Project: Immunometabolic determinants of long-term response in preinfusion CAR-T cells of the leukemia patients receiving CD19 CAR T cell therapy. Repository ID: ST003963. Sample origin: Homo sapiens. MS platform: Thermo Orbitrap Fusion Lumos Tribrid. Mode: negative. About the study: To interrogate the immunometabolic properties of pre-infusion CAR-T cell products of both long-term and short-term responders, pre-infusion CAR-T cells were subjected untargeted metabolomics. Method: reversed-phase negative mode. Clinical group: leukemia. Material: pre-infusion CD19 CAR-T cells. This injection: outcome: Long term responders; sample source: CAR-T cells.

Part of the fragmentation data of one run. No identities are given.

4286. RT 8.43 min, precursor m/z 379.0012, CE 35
m/z;Relative intensity
183.0113;14.1
250.9928;15.7
252.9887;24.0
268.9831;15.7
270.9985;18.0
272.9956;13.5
278.9868;15.6
279.0041;10.8
288.9896;10.3
290.9852;87.3
292.9821;11.1
298.9932;24.1
299.0123;13.0
310.9924;14.0
311.1677;100.0
318.9802;97.6
319.0000;26.1
338.9863;90.3
339.0060;18.8
358.9926;58.2
359.0128;10.8
378.9988;83.2

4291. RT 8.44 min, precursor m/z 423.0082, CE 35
m/z;Relative intensity
228.9889;11.5
248.9951;11.6
256.9841;8.9
266.9857;14.2
274.9930;10.7
276.9892;9.1
278.9854;100.0
296.9956;9.9
298.9920;72.5
302.9877;10.7
314.9858;30.9
316.9826;18.2
318.9983;35.8
322.9937;11.2
334.9926;13.3
339.0048;8.5
342.9803;37.6
362.9869;33.1
363.0072;9.6
382.9930;25.2
402.9989;17.7
423.0057;25.4

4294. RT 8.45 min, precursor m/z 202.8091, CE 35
m/z;Relative intensity
66.9988;6.1
85.9527;6.4
100.9334;6.7
116.9953;100.0
117.9282;14.7
135.0043;7.8
136.1381;6.9
139.0009;7.0
154.9922;31.2
182.9870;51.2
200.2042;7.5

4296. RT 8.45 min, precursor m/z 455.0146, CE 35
m/z;Relative intensity
240.9890;18.4
278.9857;12.5
286.9922;9.1
290.9854;100.0
306.9810;9.3
306.9996;9.4
310.9921;57.7
326.9859;27.3
328.9826;24.2
330.9982;41.3
334.9943;9.0
346.9924;11.4
351.0045;20.2
354.9805;31.4
355.0004;10.0
374.9867;39.4
394.9727;12.7
394.9935;22.7
414.9773;11.7
414.9998;20.3
435.0072;9.9
455.0121;21.8

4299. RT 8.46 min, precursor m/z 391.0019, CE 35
m/z;Relative intensity
216.9885;18.5
254.9858;9.7
262.9926;12.0
264.9888;13.0
266.9854;100.0
282.9989;8.7
286.9917;45.5
290.9867;13.4
291.0047;7.0
302.9856;29.0
303.0052;6.1
304.9825;33.8
306.9986;15.0
310.9932;10.5
322.9923;9.9
330.9807;36.6
331.0002;9.7
350.9865;35.2
351.0067;9.6
370.9731;10.3
370.9930;26.7
390.9997;25.7

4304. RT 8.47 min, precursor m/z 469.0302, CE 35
m/z;Relative intensity
264.9886;57.6
278.9851;25.1
284.9948;87.1
300.9898;22.3
302.9859;31.7
305.0012;100.0
320.9959;21.5
322.9926;17.7
325.0075;67.5
328.9841;18.5
340.9825;35.5
341.0026;17.8
342.9804;19.6
345.0140;33.2
348.9901;28.9
368.9768;38.9
368.9968;24.6
388.9829;40.2
389.0039;22.4
408.9888;22.5
409.0107;17.5
448.9849;19.4

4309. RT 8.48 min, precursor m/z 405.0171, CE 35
m/z;Relative intensity
228.9884;12.5
240.9886;87.4
254.9856;21.3
260.9946;95.4
268.9838;12.9
276.9883;27.5
278.9852;42.3
281.0007;100.0
284.9958;12.8
296.9951;24.1
301.0073;31.9
304.9835;32.8
316.9823;36.7
317.0022;12.6
324.9898;73.4
344.9764;44.1
344.9962;51.3
364.9821;44.7
365.0024;38.8
384.9886;21.6
385.0084;22.0
405.0155;28.0

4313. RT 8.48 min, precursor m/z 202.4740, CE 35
m/z;Relative intensity
65.0073;7.5
66.9987;7.2
71.0970;6.8
96.9747;7.0
99.9254;24.7
116.9281;100.0
116.9954;92.4
117.9284;9.5
132.9902;8.9
137.9515;7.5
154.9922;28.6
178.2030;6.6
182.9872;48.1

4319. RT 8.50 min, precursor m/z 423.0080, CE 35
m/z;Relative intensity
248.9953;9.1
266.9857;15.2
274.9933;8.5
276.9886;6.8
278.9854;100.0
296.9954;8.1
298.9919;72.4
302.9868;7.1
314.9861;20.3
316.9830;19.0
318.9984;29.8
322.9931;8.7
334.9923;10.1
339.0051;7.6
342.9805;36.4
343.0000;7.4
362.9868;32.5
382.9731;7.7
382.9932;23.6
402.9768;7.9
402.9991;18.2
423.0055;22.8

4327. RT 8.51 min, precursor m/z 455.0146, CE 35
m/z;Relative intensity
240.9890;11.7
266.9858;8.2
278.9853;9.8
288.9888;8.0
290.9854;100.0
306.9993;10.0
310.9921;53.1
326.9854;26.4
328.9826;28.3
330.9983;44.9
334.9936;9.1
346.9925;12.8
351.0046;12.7
354.9806;27.2
374.9865;38.0
375.0072;8.7
394.9726;15.7
394.9931;23.2
414.9796;18.2
415.0023;12.3
435.0071;15.7
455.0121;19.9

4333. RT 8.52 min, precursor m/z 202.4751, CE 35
m/z;Relative intensity
68.9954;5.5
99.9255;7.8
116.9282;100.0
116.9954;76.8
117.9285;13.0
121.9439;4.9
129.1046;5.3
154.9922;27.3
182.9872;50.8

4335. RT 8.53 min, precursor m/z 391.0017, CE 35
m/z;Relative intensity
116.9955;5.9
216.9886;13.5
234.9985;5.9
254.9857;12.7
262.9930;7.6
264.9891;9.4
266.9855;100.0
282.9993;6.7
286.9917;46.5
290.9869;10.5
302.9858;24.4
304.9825;33.5
306.9983;14.6
310.9939;12.0
322.9923;11.0
330.9805;33.2
331.0002;7.7
350.9866;32.9
351.0067;9.0
370.9730;8.9
370.9932;22.3
391.0000;22.2

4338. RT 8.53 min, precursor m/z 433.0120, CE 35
m/z;Relative intensity
240.9889;74.0
260.9953;30.4
268.9836;91.0
276.9892;30.2
284.9952;34.7
288.9895;100.0
296.9958;30.5
306.9808;60.3
308.9962;75.5
312.9899;51.9
324.9893;34.0
328.9825;37.8
329.0029;50.0
332.9959;51.7
352.9830;75.1
353.0029;33.4
364.9821;32.6
372.9895;47.0
392.9768;34.5
392.9966;34.6
412.9828;32.5
433.0123;49.2

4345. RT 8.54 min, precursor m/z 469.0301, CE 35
m/z;Relative intensity
264.9887;71.6
266.9858;23.2
278.9854;27.0
284.9949;93.0
300.9893;17.1
302.9857;27.1
305.0013;100.0
316.9831;16.4
320.9955;26.6
322.9921;14.1
325.0078;57.5
328.9838;16.5
340.9826;34.3
345.0138;30.6
348.9898;31.1
364.9818;14.0
368.9765;31.9
368.9963;27.0
380.9771;14.2
388.9827;31.0
389.0032;23.6
408.9894;39.8

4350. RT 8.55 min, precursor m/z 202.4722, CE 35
m/z;Relative intensity
54.0723;7.6
64.0465;7.3
93.0050;7.0
99.9257;14.9
114.9611;7.1
116.9281;100.0
116.9953;86.7
117.9283;14.1
125.1431;7.9
132.9907;7.4
135.0049;10.6
147.1427;7.4
154.9921;32.2
171.9860;7.5
182.9870;55.7

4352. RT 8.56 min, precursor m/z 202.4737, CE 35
m/z;Relative intensity
97.0740;6.1
99.0046;6.4
99.9255;11.7
116.9280;100.0
116.9952;86.4
117.9282;18.8
132.9907;6.8
135.0044;6.8
148.9799;6.0
154.9921;31.1
182.9866;43.2
183.0061;8.5

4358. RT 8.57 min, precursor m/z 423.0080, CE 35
m/z;Relative intensity
228.9889;9.0
248.9946;9.0
254.9863;7.0
266.9854;17.3
276.9895;8.9
278.9852;100.0
298.9916;79.6
302.9863;8.5
314.9857;26.5
316.9823;21.7
318.9980;33.6
322.9929;9.2
334.9917;10.2
339.0045;8.7
342.9802;35.9
343.0001;13.2
362.9865;37.6
382.9725;9.4
382.9926;27.8
402.9780;9.9
402.9989;15.1
423.0056;24.4

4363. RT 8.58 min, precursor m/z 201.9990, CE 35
m/z;Relative intensity
62.8530;4.8
66.6341;5.1
77.7200;4.6
91.2616;5.0
99.9254;17.0
109.1689;5.8
116.9281;100.0
133.6005;4.4
178.2937;40.6

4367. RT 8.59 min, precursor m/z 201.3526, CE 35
m/z;Relative intensity
59.0135;5.0
61.9880;4.0
73.0566;4.7
92.9956;5.4
99.9253;14.3
116.9281;100.0
116.9955;6.5
132.9902;6.5
135.8477;4.4
139.1120;8.6
140.9950;5.4
160.9852;7.1
161.0016;5.1
180.9910;8.8

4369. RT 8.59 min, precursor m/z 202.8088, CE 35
m/z;Relative intensity
83.9806;6.9
116.9954;100.0
117.9284;22.2
127.1073;8.0
132.9904;9.4
152.9168;6.5
154.9922;30.8
163.0009;6.9
182.9870;48.8

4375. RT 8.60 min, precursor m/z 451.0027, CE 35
m/z;Relative intensity
116.9280;29.8
240.9886;50.4
246.9983;41.9
266.9852;37.0
267.0040;62.5
278.9852;56.6
287.0101;64.9
302.9861;27.6
306.9802;100.0
307.0166;47.5
314.9857;26.2
326.9864;56.5
330.9799;35.7
330.9996;25.6
342.9802;31.2
346.9922;46.7
350.9858;67.8
370.9920;55.4
390.9785;39.5
390.9989;35.4
410.9864;35.5
450.9999;35.2

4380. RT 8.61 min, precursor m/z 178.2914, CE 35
m/z;Relative intensity
68.9760;11.7
90.9984;12.6
92.9954;100.0
94.0135;12.0
108.9903;19.5
111.0051;12.5
128.9952;12.8
130.9924;28.1
134.0604;14.0
138.9996;15.9
158.9868;35.0
166.8111;10.9

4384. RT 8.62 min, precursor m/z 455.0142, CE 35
m/z;Relative intensity
240.9887;13.9
266.9864;8.2
286.9927;9.8
290.9853;100.0
306.9996;10.5
310.9919;74.4
318.9809;9.0
326.9859;30.0
328.9824;28.8
330.9981;45.5
346.9922;18.1
351.0047;16.9
354.9803;32.9
355.0010;9.7
374.9863;41.4
394.9716;11.5
394.9930;24.3
414.9789;16.0
415.0019;13.8
434.9827;8.1
435.0067;16.7
455.0122;21.8

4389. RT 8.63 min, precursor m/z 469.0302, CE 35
m/z;Relative intensity
264.9885;53.2
266.9857;16.6
278.9858;20.5
284.9948;90.6
300.9892;17.9
302.9858;24.4
305.0013;100.0
314.9861;19.2
320.9950;14.8
322.9927;13.2
325.0075;63.4
328.9838;21.6
340.9829;26.3
345.0140;30.3
348.9904;30.6
368.9762;25.0
368.9962;34.2
388.9820;33.8
389.0034;26.6
408.9895;34.3
428.9964;14.3
448.9848;14.9

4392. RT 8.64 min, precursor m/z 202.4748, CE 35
m/z;Relative intensity
99.0046;10.2
99.9256;13.6
116.9281;100.0
116.9953;88.0
117.9283;15.4
132.9901;9.2
154.9923;41.0
182.9871;52.1

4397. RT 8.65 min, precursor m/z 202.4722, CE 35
m/z;Relative intensity
91.0826;7.0
91.1284;6.6
99.9256;13.7
100.9334;8.1
116.9281;100.0
116.9954;79.9
117.9282;9.0
154.9924;23.0
182.9870;45.8

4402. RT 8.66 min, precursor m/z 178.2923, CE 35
m/z;Relative intensity
59.9274;15.2
68.9954;20.9
86.0739;15.0
92.0581;16.8
92.9954;100.0
111.0050;19.3
113.9339;16.4
127.1043;16.4
130.9922;22.9
158.9875;26.3
159.0056;20.0
164.1387;15.5

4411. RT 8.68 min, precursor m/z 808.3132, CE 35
m/z;Relative intensity
116.9284;81.9
146.9875;54.7
162.0479;51.3
164.8054;52.1
232.8221;59.2
245.8349;59.1
257.2393;62.1
263.0424;61.6
281.2484;73.0
282.1810;57.3
363.0064;82.2
375.1040;73.8
485.2560;86.0
747.5623;100.0

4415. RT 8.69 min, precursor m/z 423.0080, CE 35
m/z;Relative intensity
228.9886;9.2
242.9856;5.8
246.9977;5.7
248.9951;10.7
266.9856;10.1
278.9852;100.0
292.9836;6.5
296.9958;6.0
298.9917;64.3
302.9868;5.3
314.9854;24.1
316.9825;13.9
318.9981;31.5
323.0112;5.4
334.9918;7.9
339.0044;8.7
342.9803;27.0
362.9866;26.1
382.9929;23.2
402.9781;9.8
402.9994;14.2
423.0075;11.4

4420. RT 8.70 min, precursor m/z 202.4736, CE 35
m/z;Relative intensity
64.9330;6.2
99.9254;17.3
116.9281;100.0
116.9953;75.9
117.9282;10.7
132.9901;6.3
154.9921;23.3
182.9869;38.8

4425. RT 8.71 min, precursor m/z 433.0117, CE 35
m/z;Relative intensity
240.9888;73.5
260.9947;29.6
264.9891;32.5
268.9832;100.0
278.9855;30.9
284.9947;25.3
288.9893;98.7
306.9801;40.2
308.9955;63.2
312.9894;36.5
324.9895;29.0
328.9819;37.5
329.0020;49.0
332.9955;55.8
352.9824;93.1
353.0022;37.6
364.9820;30.4
372.9890;51.1
392.9763;45.5
392.9976;27.1
412.9832;47.0
433.0150;26.6

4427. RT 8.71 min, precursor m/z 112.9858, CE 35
m/z;Relative intensity
68.9954;100.0
112.9852;3.3

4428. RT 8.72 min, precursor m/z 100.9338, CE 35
m/z;Relative intensity
57.0343;2.1
83.9305;43.0
100.9332;100.0

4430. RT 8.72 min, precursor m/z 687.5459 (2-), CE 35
m/z;Relative intensity
149.6195;1.0
149.6283;1.5
149.6371;1.0
168.0428;27.9
687.5429;100.0

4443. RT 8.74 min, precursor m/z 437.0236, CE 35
m/z;Relative intensity
216.9885;20.6
252.9886;49.4
266.9855;37.9
268.9839;10.8
272.9947;100.0
288.9890;16.9
290.9855;31.6
293.0012;68.3
308.9956;17.6
313.0077;52.7
316.9844;12.8
328.9828;12.5
332.9768;18.2
333.0135;17.8
336.9899;28.6
356.9767;30.3
356.9967;32.7
376.9823;46.0
377.0030;23.5
396.9877;25.4
397.0097;17.7
416.9953;18.8

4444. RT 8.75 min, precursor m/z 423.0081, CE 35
m/z;Relative intensity
228.9891;7.2
248.9951;9.9
266.9861;9.9
274.9930;6.2
276.9888;6.6
278.9853;100.0
294.9992;6.3
296.9962;6.5
298.9919;79.0
302.9865;6.2
314.9856;18.1
316.9824;12.5
318.9981;40.3
322.9938;9.2
334.9921;9.9
339.0047;10.0
342.9804;30.3
362.9868;35.3
382.9926;25.0
402.9779;10.2
402.9995;17.9
423.0061;24.9

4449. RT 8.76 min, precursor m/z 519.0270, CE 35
m/z;Relative intensity
302.9854;16.9
305.0012;13.9
314.9853;96.6
328.9815;20.2
334.9915;100.0
335.0127;13.7
342.9791;13.0
350.9852;18.5
352.9821;21.8
354.9979;74.1
370.9916;16.8
372.9884;12.7
375.0042;45.9
378.9794;25.6
392.9755;18.3
395.0092;33.1
398.9864;36.0
412.9823;12.7
418.9928;31.9
438.9773;26.1
439.0047;16.1
478.9990;15.9

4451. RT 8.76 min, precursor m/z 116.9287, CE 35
m/z;Relative intensity
99.9254;100.0
116.9280;93.5

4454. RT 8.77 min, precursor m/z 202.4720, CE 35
m/z;Relative intensity
91.0183;6.2
95.0585;5.9
99.0050;6.1
99.9255;17.7
116.9281;100.0
116.9953;64.2
117.9282;14.6
154.9920;18.7
182.9870;31.6

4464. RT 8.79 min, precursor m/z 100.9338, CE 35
m/z;Relative intensity
57.0342;2.2
83.9305;39.9
100.9333;100.0

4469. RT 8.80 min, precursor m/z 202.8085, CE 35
m/z;Relative intensity
114.0363;8.2
116.9952;100.0
117.9281;9.9
154.9919;27.1
178.0219;10.3
182.9869;54.7

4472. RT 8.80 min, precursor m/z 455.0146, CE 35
m/z;Relative intensity
240.9886;10.9
266.9868;4.5
278.9859;5.8
288.9904;5.1
290.9854;100.0
310.9922;53.9
326.9858;17.2
328.9827;12.0
330.9982;44.5
334.9938;5.9
346.9925;10.0
351.0051;14.6
354.9804;17.2
354.9990;5.2
366.9790;6.2
367.0004;4.5
374.9869;28.1
394.9922;17.1
414.9762;9.4
414.9995;18.4
435.0072;10.0
455.0129;8.3

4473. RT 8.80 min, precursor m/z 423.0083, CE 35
m/z;Relative intensity
228.9890;8.0
248.9950;8.9
254.9864;5.3
266.9855;8.7
276.9903;4.5
278.9851;100.0
296.9957;5.8
298.9915;76.1
302.9867;7.6
314.9855;17.2
315.0050;4.8
316.9821;9.0
318.9978;32.0
322.9936;7.2
334.9929;5.5
339.0054;8.8
342.9804;25.5
342.9984;4.8
362.9867;19.9
382.9921;19.0
402.9984;15.8
423.0065;19.0

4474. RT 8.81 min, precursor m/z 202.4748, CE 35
m/z;Relative intensity
53.9392;5.5
70.9855;7.0
99.0048;6.3
99.9253;17.3
116.9282;100.0
116.9954;75.0
117.9284;16.3
154.9922;22.8
182.9869;35.4
185.8794;5.9

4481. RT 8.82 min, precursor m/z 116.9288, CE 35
m/z;Relative intensity
99.9254;100.0
116.9280;87.0

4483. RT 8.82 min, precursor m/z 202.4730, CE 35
m/z;Relative intensity
54.9261;5.5
95.8973;6.6
99.9253;18.0
100.9332;7.0
108.9904;6.5
116.9281;100.0
116.9953;63.8
117.9282;20.6
119.0111;7.4
132.9900;6.5
135.0052;6.6
154.9921;26.9
155.0030;7.2
160.1645;6.3
182.9869;43.7

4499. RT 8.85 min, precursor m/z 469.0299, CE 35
m/z;Relative intensity
264.9885;51.7
266.9853;13.1
278.9850;29.1
284.9946;87.6
300.9893;17.5
302.9852;14.0
305.0011;100.0
316.9821;17.8
320.9952;13.0
325.0075;53.4
340.9820;10.4
341.0018;10.7
344.9766;24.6
345.0138;36.7
348.9900;14.8
364.9822;15.1
368.9767;23.5
368.9969;13.5
388.9821;31.2
389.0034;16.8
408.9876;16.9
409.0128;10.1

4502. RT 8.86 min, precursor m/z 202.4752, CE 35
m/z;Relative intensity
99.9253;21.8
100.9334;13.4
116.9280;100.0
116.9952;61.7
117.9282;17.8
154.9919;25.0
177.0187;5.9
182.9868;38.6
183.0059;6.6

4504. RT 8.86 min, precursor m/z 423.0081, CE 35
m/z;Relative intensity
116.9952;6.0
228.9892;7.9
248.9953;9.3
266.9860;7.5
274.9937;6.4
276.9893;6.9
278.9853;100.0
298.9918;79.3
314.9858;18.4
316.9824;8.7
318.9983;32.3
322.9930;7.6
323.0121;5.0
334.9930;7.5
339.0040;8.8
342.9807;23.9
362.9868;25.7
382.9708;6.3
382.9931;16.0
402.9770;6.1
402.9990;11.0
423.0061;17.6

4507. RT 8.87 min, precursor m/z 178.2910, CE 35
m/z;Relative intensity
55.9503;15.9
59.9895;16.6
68.9955;31.6
92.9954;100.0
108.0097;16.3
130.9926;20.8
138.9993;15.9
145.8575;16.4
158.9872;31.6
159.0059;30.0

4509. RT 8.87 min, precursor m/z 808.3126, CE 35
m/z;Relative intensity
91.0175;40.6
97.0557;36.1
116.9285;80.8
120.9052;46.8
123.1010;52.5
179.1637;61.9
202.2534;95.8
203.2162;66.7
211.0775;67.3
242.2908;67.5
255.2318;100.0
285.0319;66.3
304.9248;70.8
317.1511;67.3
467.1136;73.9
537.4158;86.8
625.1518;69.3
715.8245;74.1
729.9279;74.1
803.9575;87.8

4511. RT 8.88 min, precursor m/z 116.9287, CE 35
m/z;Relative intensity
99.9254;100.0
116.9281;91.3

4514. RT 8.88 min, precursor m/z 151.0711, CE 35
m/z;Relative intensity
86.0510;31.6
88.0667;100.0
106.0773;88.6
109.0402;3.5
130.9948;3.5
151.0704;31.5

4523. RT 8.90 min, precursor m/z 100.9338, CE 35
m/z;Relative intensity
57.0342;2.0
83.9304;39.1
100.9331;100.0

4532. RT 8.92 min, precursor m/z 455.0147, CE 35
m/z;Relative intensity
240.9886;10.7
266.9869;5.4
288.9890;5.4
290.9853;100.0
310.9919;63.9
314.9870;5.2
324.9902;5.8
326.9857;14.5
328.9827;10.9
329.0023;5.1
330.9981;49.5
334.9752;6.1
346.9927;7.5
351.0044;16.1
354.9810;16.0
374.9859;18.1
375.0075;6.2
394.9929;18.6
414.9781;10.4
415.0005;11.7
435.0094;8.0
455.0130;8.7

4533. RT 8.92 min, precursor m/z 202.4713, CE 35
m/z;Relative intensity
97.0289;6.9
99.0046;9.3
99.9255;14.6
116.9280;100.0
116.9952;66.0
117.9281;16.7
154.9922;26.2
170.8590;6.0
182.9869;39.3
183.0060;5.5
194.9067;6.2

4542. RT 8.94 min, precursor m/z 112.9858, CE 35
m/z;Relative intensity
68.9954;100.0
112.9851;3.2

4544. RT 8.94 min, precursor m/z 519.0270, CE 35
m/z;Relative intensity
266.9857;10.5
302.9860;8.8
305.0012;13.6
314.9855;100.0
326.9853;9.0
328.9815;9.3
334.9915;85.6
350.9857;10.0
352.9818;14.4
354.9979;64.1
370.9916;9.6
375.0039;39.0
378.9788;8.1
390.9767;8.8
392.9756;12.8
395.0107;24.6
398.9867;18.6
418.9930;22.9
438.9792;20.1
458.9823;11.0
478.9754;9.4
479.0136;10.7

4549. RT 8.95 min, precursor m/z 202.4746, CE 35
m/z;Relative intensity
87.0085;7.0
99.9252;19.6
100.9332;7.7
116.9281;100.0
116.9954;61.8
117.9284;21.2
154.9921;24.4
182.9870;35.2

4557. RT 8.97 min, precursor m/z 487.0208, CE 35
m/z;Relative intensity
252.9896;6.6
266.9858;8.2
272.9944;8.1
274.9934;6.4
290.9857;7.6
300.9898;10.3
302.9855;90.4
316.9830;7.8
320.9961;6.5
322.9919;100.0
338.9851;11.0
340.9822;11.3
342.9978;62.5
358.9934;8.2
363.0043;35.7
366.9798;11.1
383.0106;8.4
386.9866;19.4
406.9928;14.5
426.9796;14.4
447.0087;9.6
487.0245;7.0

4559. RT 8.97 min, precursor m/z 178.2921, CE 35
m/z;Relative intensity
68.9955;15.4
92.9953;100.0
108.9905;20.8
111.0047;24.2
130.9923;25.5
133.0445;14.3
138.9991;17.1
158.9870;15.2
171.1320;14.9

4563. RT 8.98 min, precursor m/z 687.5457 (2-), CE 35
m/z;Relative intensity
168.0427;25.0
178.2871;2.2
178.2971;2.4
687.5430;100.0

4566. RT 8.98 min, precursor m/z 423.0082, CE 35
m/z;Relative intensity
68.9955;5.8
248.9951;12.5
266.9856;7.9
274.9925;7.3
278.9852;100.0
290.9850;4.8
298.9916;86.3
302.9861;6.6
314.9857;14.5
315.0048;4.8
316.9833;8.6
318.9981;41.9
322.9930;7.2
334.9923;6.5
339.0042;9.6
342.9803;19.6
342.9989;5.4
362.9868;23.2
382.9930;17.4
402.9767;7.9
402.9994;14.5
423.0078;10.7
